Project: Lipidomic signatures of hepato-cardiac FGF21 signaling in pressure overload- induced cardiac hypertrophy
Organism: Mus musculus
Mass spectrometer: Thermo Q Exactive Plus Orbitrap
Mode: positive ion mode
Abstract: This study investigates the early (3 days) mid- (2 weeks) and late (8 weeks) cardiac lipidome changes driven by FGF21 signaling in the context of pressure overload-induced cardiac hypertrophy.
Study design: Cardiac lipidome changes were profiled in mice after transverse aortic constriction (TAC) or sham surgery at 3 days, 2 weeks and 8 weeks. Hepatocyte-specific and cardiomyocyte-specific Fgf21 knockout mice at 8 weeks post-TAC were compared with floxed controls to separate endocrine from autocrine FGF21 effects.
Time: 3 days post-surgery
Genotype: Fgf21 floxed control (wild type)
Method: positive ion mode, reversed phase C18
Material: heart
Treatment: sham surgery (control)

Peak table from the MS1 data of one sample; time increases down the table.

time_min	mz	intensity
8.75	791.5411	9.0e4
8.75	979.1620	8.7e4
8.75	186.8511	8.5e4
8.75	199.1914	7.6e4
8.75	182.1900	7.5e4
8.75	423.0450	7.4e4
8.75	416.3728	6.8e4
8.76	610.1833	7.0e5
8.76	171.1488	5.9e5
8.76	1491.1807	1.8e5
8.76	722.5095	1.4e5
8.76	748.5867	1.2e5
8.76	659.5448	1.1e5
8.76	286.3096	9.9e4
8.76	282.2784	8.2e4
8.76	374.3409	7.8e4
8.78	758.6110	9.3e5
8.78	840.5735	3.8e5
8.78	779.6012	3.3e5
8.78	1434.0864	1.8e5
8.78	153.1383	1.7e5
8.78	178.1223	1.4e5
8.78	486.3547	1.1e5
8.78	422.7941	1.0e5
8.78	156.1380	9.5e4
8.78	478.2919	9.3e4
8.78	1199.3616	9.2e4
8.78	847.6865	8.0e4
8.78	416.2482	7.4e4
8.79	535.8755	1.5e5
8.79	242.2836	1.2e5
8.79	318.1904	9.6e4
8.81	1460.1020	1.3e6
8.81	169.1696	8.4e5
8.81	334.3369	2.3e5
8.81	178.1587	1.7e5
8.81	819.5741	1.3e5
8.81	1482.0833	1.2e5
8.81	1206.3406	1.2e5
8.81	780.0572	1.2e5
